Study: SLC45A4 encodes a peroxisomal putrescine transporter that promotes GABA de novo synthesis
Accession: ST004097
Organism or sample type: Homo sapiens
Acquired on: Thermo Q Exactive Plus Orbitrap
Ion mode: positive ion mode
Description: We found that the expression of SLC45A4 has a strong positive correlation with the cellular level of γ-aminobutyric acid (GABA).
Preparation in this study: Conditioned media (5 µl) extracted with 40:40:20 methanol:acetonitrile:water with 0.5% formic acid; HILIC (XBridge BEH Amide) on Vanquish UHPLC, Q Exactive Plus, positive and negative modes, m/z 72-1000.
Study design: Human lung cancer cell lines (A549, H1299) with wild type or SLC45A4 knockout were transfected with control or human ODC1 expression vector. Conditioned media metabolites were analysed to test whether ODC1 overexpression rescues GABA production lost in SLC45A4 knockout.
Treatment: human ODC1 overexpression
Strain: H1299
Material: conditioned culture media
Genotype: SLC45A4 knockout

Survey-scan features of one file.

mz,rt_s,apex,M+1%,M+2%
87.092,5,1.3e5,-,-
153.139,6,1.3e5,-,-
73.077,6,4.6e4,-,-
168.158,8,4.8e4,-,-
175.097,18,4.6e4,-,-
224.128,41,4.4e4,-,-
295.159,59,4.5e4,-,-
595.936,59,5.2e4,-,-
214.988,61,9.5e4,-,-
619.883,61,5.5e4,-,-
576.911,64,9.5e4,-,-
597.913,65,2.0e5,22,-
614.939,65,1.9e5,21,-
535.884,65,1.1e5,-,-
239.089,65,5.7e4,-,-
588.959,65,5.3e4,-,-
280.954,65,4.8e4,-,-
162.907,67,5.6e4,-,-
531.372,68,4.7e4,-,-
490.345,69,8.2e4,-,-
508.320,69,7.4e4,-,-
209.154,69,6.8e4,-,-
473.318,69,5.9e4,-,-
384.348,70,7.5e4,-,-
491.293,70,4.7e4,-,-
444.380,70,1.3e5,-,-
244.191,70,1.3e5,-,-
502.318,70,7.8e4,-,-
766.526,70,7.4e4,-,-
604.407,70,5.7e4,-,-
385.279,70,4.6e4,-,-
492.324,71,1.6e5,28,-
250.119,71,1.1e5,-,-
422.348,71,9.8e4,-,-
341.317,71,8.6e4,-,-
378.322,71,8.3e4,-,-
408.308,71,6.3e4,-,-
357.283,71,1.7e5,-,-
768.539,71,9.3e4,-,-
789.039,71,8.4e4,-,-
487.298,71,8.2e4,-,-
472.327,71,7.7e4,-,-
428.301,71,7.6e4,-,-
876.589,71,6.9e4,68,-
833.065,71,6.7e4,-,-
428.337,71,5.8e4,-,-
824.566,71,4.7e4,-,-
438.343,71,1.9e5,-,-
361.234,71,1.1e5,-,-
383.279,71,1.0e5,-,-
427.304,71,5.8e4,-,-
449.350,72,1.2e5,-,-
744.510,72,6.9e4,93,-
336.311,72,5.7e4,-,-
394.316,72,2.5e5,21,-
350.290,72,2.0e5,-,-
405.262,72,1.5e5,-,-
482.406,72,1.4e5,-,-
394.353,72,1.3e5,-,-
449.288,72,1.2e5,-,-
502.374,72,1.1e5,-,-
546.401,72,1.0e5,-,-
397.307,72,9.5e4,-,-
458.348,72,9.1e4,-,-
788.537,72,8.7e4,-,-
506.330,72,8.5e4,-,-
810.551,72,8.4e4,80,-
424.364,72,8.3e4,-,-
380.338,72,7.9e4,-,-
802.553,72,7.1e4,-,-
441.333,72,7.0e4,-,-
414.322,72,6.5e4,-,-
767.026,72,6.4e4,-,-
291.253,72,5.6e4,-,-
408.369,72,5.5e4,-,-
453.168,72,5.4e4,-,-
554.427,72,4.8e4,-,-
454.292,72,4.7e4,-,-
482.369,72,1.6e5,36,-
438.379,72,1.4e5,-,-
526.396,72,1.3e5,-,-
407.302,72,1.2e5,-,-
545.351,72,1.2e5,-,-
350.327,72,1.1e5,-,-
352.306,72,9.3e4,-,-
493.313,72,9.2e4,-,-
832.563,72,9.1e4,-,-
526.432,72,9.0e4,-,-
466.375,72,8.4e4,-,-
452.322,72,6.9e4,-,-
512.417,72,6.7e4,-,-
496.349,72,6.4e4,-,-
366.322,72,6.3e4,-,-
854.577,72,6.0e4,119,-
537.340,72,6.0e4,-,-
642.479,72,5.7e4,-,-
452.395,72,5.5e4,-,-
399.272,72,5.3e4,-,-
369.224,72,5.1e4,-,-
460.270,73,1.9e5,32,-
702.500,73,1.2e5,-,-
570.422,73,1.1e5,45,-
590.427,73,8.8e4,-,-
468.391,73,8.6e4,-,-
396.332,73,8.5e4,-,-
355.246,73,8.2e4,-,-
698.469,73,7.7e4,-,-
786.522,73,7.5e4,-,-
570.457,73,6.9e4,-,-
678.478,73,6.6e4,-,-
410.348,73,6.5e4,-,-
685.436,73,5.8e4,-,-
322.296,73,5.2e4,-,-
496.421,73,5.1e4,-,-
797.546,73,2.2e5,-,-
658.474,73,1.6e5,39,-
614.448,73,1.1e5,-,-
227.201,73,7.3e4,-,-
830.548,73,7.2e4,-,-
420.332,73,6.8e4,-,-
510.401,73,5.6e4,-,-
730.532,73,5.4e4,-,-
440.359,73,7.8e4,-,-
454.374,73,6.8e4,-,-
498.401,73,5.9e4,-,-
368.425,73,5.1e4,-,-
528.412,73,4.6e4,-,-
884.595,74,1.2e5,-,-
790.553,74,8.8e4,-,-
490.330,74,8.0e4,-,-
742.496,74,7.7e4,-,-
484.385,74,7.1e4,-,-
429.302,74,5.5e4,-,-
556.443,74,5.3e4,-,-
840.569,74,2.2e5,52,-
451.315,74,1.4e5,56,-
746.527,74,1.0e5,-,-
754.522,74,1.0e5,-,-
634.453,74,8.5e4,-,-
473.329,74,8.4e4,53,-
468.317,74,7.9e4,-,-
382.317,74,6.2e4,-,-
495.341,74,6.2e4,-,-
798.549,74,5.7e4,-,-
874.575,74,5.7e4,-,-
199.999,74,5.4e4,-,-
305.304,74,1.4e5,-,-
834.579,74,5.7e4,-,-
243.083,74,5.0e4,-,-
470.369,74,4.4e4,-,-
316.321,75,1.2e5,-,-
885.598,75,5.0e4,-,-
228.196,75,1.9e5,-,-
406.280,75,1.5e5,-,-
279.074,75,6.0e4,-,-
284.331,76,8.6e4,-,-
488.394,76,5.3e4,-,-
312.166,76,4.7e4,-,-
101.060,76,4.7e4,-,-
164.079,76,4.9e4,-,-
199.073,76,4.8e4,-,-
194.147,76,4.5e4,-,-
203.092,77,4.8e4,-,-
270.280,77,4.4e4,-,-
689.457,78,1.0e5,-,-
645.431,78,8.4e4,-,-
601.404,78,5.2e4,-,-
747.498,78,5.1e4,-,-
242.285,78,5.0e4,-,-
341.317,78,4.8e4,-,-
609.402,78,1.6e5,61,-
667.444,78,8.8e4,90,-
623.417,78,5.5e4,-,-
755.496,78,8.2e4,-,-
339.337,78,5.6e4,-,-
587.388,79,1.1e5,54,-
324.202,79,4.5e4,-,-
631.414,79,2.4e5,58,-
733.483,79,1.1e5,73,-
711.470,79,1.0e5,67,-
689.958,79,7.8e4,-,-
760.586,79,4.9e4,-,-
565.376,79,6.3e4,-,-
763.493,80,2.6e5,69,-
619.883,80,2.6e5,-,-
653.428,80,2.6e5,68,-
785.506,80,1.7e5,42,-
612.942,80,1.3e5,-,-
478.861,80,9.4e4,-,-
304.286,80,7.5e4,-,-
755.998,80,6.9e4,-,-
573.912,80,6.5e4,-,-
807.519,80,1.1e5,95,-
550.915,80,1.1e5,-,-
244.264,80,1.0e5,-,-
574.912,80,9.6e4,-,-
777.509,80,9.2e4,73,-
829.532,80,8.7e4,86,-
540.891,80,8.1e4,-,-
567.942,80,7.5e4,-,-
799.522,80,6.8e4,-,-
369.224,80,6.0e4,-,-
703.575,80,5.9e4,-,-
272.259,80,5.7e4,-,-
527.662,80,5.5e4,-,-
481.317,80,5.4e4,-,-
290.269,80,4.8e4,-,-
716.436,81,1.8e5,85,-
786.008,81,1.4e5,51,-
522.356,81,1.0e5,-,-
742.483,81,9.6e4,-,-
563.347,81,8.6e4,-,-
437.291,81,8.2e4,-,-
415.278,81,7.8e4,-,-
782.475,81,7.5e4,-,-
548.365,81,7.1e4,-,-
230.248,81,6.7e4,-,-
592.391,81,4.9e4,-,-
496.340,81,2.4e5,25,-
738.449,81,1.3e5,-,-
185.165,81,6.6e4,-,-
498.311,81,6.3e4,-,-
760.964,81,6.2e4,-,-
460.312,81,5.9e4,-,-
395.239,81,5.6e4,-,-
323.197,81,5.2e4,-,-
328.212,81,4.8e4,-,-
524.372,81,1.7e5,32,-
585.360,81,8.7e4,-,-
512.986,81,5.5e4,-,-
628.885,82,2.1e5,43,-
695.426,82,8.3e4,-,-
593.905,82,6.8e4,-,-
169.170,82,6.3e4,-,-
606.872,83,2.2e5,-,-
416.250,83,1.1e5,-,-
738.951,83,9.0e4,-,-
241.061,83,6.0e4,-,-
163.100,83,5.6e4,-,-
357.284,83,4.6e4,-,-
517.328,83,4.4e4,-,-
650.899,83,2.0e5,-,-
194.041,83,1.1e5,-,-
760.462,83,7.1e4,-,-
223.009,83,6.7e4,-,-
356.991,83,4.9e4,-,-
289.126,83,5.8e4,-,-
465.286,84,7.4e4,-,-
208.075,84,5.9e4,-,-
338.968,84,5.1e4,-,-
183.062,84,1.9e5,-,-
584.859,84,1.8e5,-,-
106.087,84,1.4e5,-,-
98.976,84,8.7e4,-,-
183.010,84,6.1e4,-,-
318.264,84,5.5e4,-,-
207.078,84,4.6e4,-,-
395.240,84,4.6e4,-,-
141.005,85,7.1e4,-,-
202.056,85,6.0e4,-,-
218.023,85,5.6e4,-,-
133.983,85,1.9e5,-,-
241.973,85,7.5e4,-,-
291.972,85,6.1e4,-,-
150.191,85,5.6e4,-,-
185.022,85,2.2e5,-,-
240.028,85,2.2e5,-,-
262.982,85,2.2e5,-,-
372.223,85,1.5e5,-,-
280.954,85,1.4e5,-,-
250.995,85,1.1e5,-,-
128.954,85,9.8e4,-,-
446.260,85,8.0e4,-,-
229.014,85,7.2e4,-,-
253.175,85,5.8e4,-,-
332.991,85,5.7e4,-,-
235.018,85,5.6e4,-,-
696.439,85,5.0e4,-,-
265.177,86,2.5e5,-,-
206.028,86,1.8e5,-,-
158.165,86,1.6e5,-,-
139.018,86,1.2e5,-,-
339.018,86,9.4e4,-,-
183.025,86,8.2e4,-,-
323.040,86,7.0e4,-,-
72.082,86,6.1e4,-,-
736.433,86,5.9e4,-,-
116.046,86,5.4e4,-,-
525.307,86,4.6e4,-,-
195.032,86,4.4e4,-,-
147.163,86,1.3e5,-,-
186.043,86,6.5e4,-,-
377.234,86,6.0e4,-,-
562.846,86,1.8e5,-,-
358.208,86,1.8e5,-,-
105.043,86,1.5e5,-,-
540.833,86,1.4e5,-,-
135.177,86,1.2e5,-,-
247.004,86,1.1e5,-,-
234.170,86,6.8e4,-,-
160.181,86,5.8e4,-,-
401.263,86,5.4e4,-,-
78.119,86,5.1e4,-,-
227.187,86,5.1e4,-,-
107.071,86,4.5e4,-,-
112.113,87,2.6e5,-,-
518.318,87,2.5e5,-,-
275.110,87,1.8e5,-,-
260.045,87,1.4e5,-,-
210.019,87,1.2e5,-,-
297.991,87,1.1e5,-,-
154.005,87,1.0e5,-,-
319.137,87,8.9e4,-,-
253.129,87,7.6e4,-,-
652.412,87,7.4e4,-,-
451.289,87,6.6e4,-,-
178.994,87,6.6e4,-,-
186.996,87,6.3e4,-,-
443.273,87,6.2e4,-,-
389.258,87,6.1e4,-,-
235.118,87,5.7e4,-,-
282.155,87,5.4e4,-,-
94.066,87,4.5e4,-,-
158.996,87,7.3e4,-,-
305.157,87,7.3e4,-,-
421.260,87,7.3e4,-,-
214.998,87,6.6e4,-,-
474.793,87,6.6e4,-,-
205.994,87,6.5e4,-,-
252.171,87,6.2e4,-,-
115.062,87,5.8e4,-,-
226.073,87,5.6e4,-,-
504.302,87,4.9e4,-,-
117.030,87,4.8e4,-,-
141.102,87,4.7e4,-,-
76.076,87,4.6e4,-,-
204.016,87,4.5e4,-,-
300.646,87,5.3e4,-,-
226.165,87,4.8e4,-,-
314.181,88,2.3e5,-,-
476.307,88,1.9e5,25,-
496.305,88,1.6e5,62,-
124.024,88,1.5e5,-,-
201.027,88,1.3e5,-,-
518.820,88,1.1e5,-,-
452.278,88,9.4e4,-,-
473.302,88,7.5e4,-,-
173.129,88,6.7e4,-,-
495.315,88,5.2e4,-,-
569.334,88,5.1e4,-,-
328.197,88,1.8e5,-,-
474.292,88,1.7e5,-,-
219.110,88,1.7e5,-,-
231.084,88,1.5e5,-,-
402.234,88,1.3e5,-,-
157.170,88,1.2e5,-,-
608.386,88,1.2e5,-,-
201.997,88,8.4e4,-,-
224.980,88,8.3e4,-,-
429.275,88,8.3e4,-,-
224.128,88,8.3e4,-,-
692.407,88,7.3e4,-,-
270.040,88,7.1e4,-,-
134.118,88,6.3e4,-,-
240.152,88,6.3e4,-,-
161.165,88,6.1e4,-,-
131.071,88,5.8e4,-,-
490.287,88,4.9e4,-,-
193.108,88,4.6e4,-,-
89.055,88,4.4e4,-,-
215.978,88,4.4e4,-,-
267.144,88,4.4e4,-,-
218.034,89,1.5e5,-,-
261.131,89,1.5e5,-,-
245.100,89,1.3e5,-,-
256.024,89,9.4e4,-,-
648.381,89,9.0e4,-,-
560.329,89,8.7e4,-,-
430.265,89,7.8e4,-,-
254.124,89,5.8e4,-,-
520.334,90,1.5e5,-,-
564.360,90,1.3e5,-,-
180.102,90,1.2e5,-,-
127.123,90,1.0e5,-,-
407.263,90,6.6e4,-,-
433.284,90,5.7e4,-,-
239.089,90,4.7e4,-,-
163.001,90,4.4e4,-,-
144.102,90,9.2e4,-,-
270.155,90,1.7e5,-,-
230.140,91,5.1e4,-,-
170.137,91,5.0e4,-,-
604.355,91,9.5e4,-,-
611.934,91,8.6e4,-,-
235.018,91,6.8e4,-,-
608.938,91,5.9e4,-,-
141.102,91,4.6e4,-,-
432.281,91,2.3e5,-,-
158.013,91,1.2e5,-,-
257.179,91,6.9e4,-,-
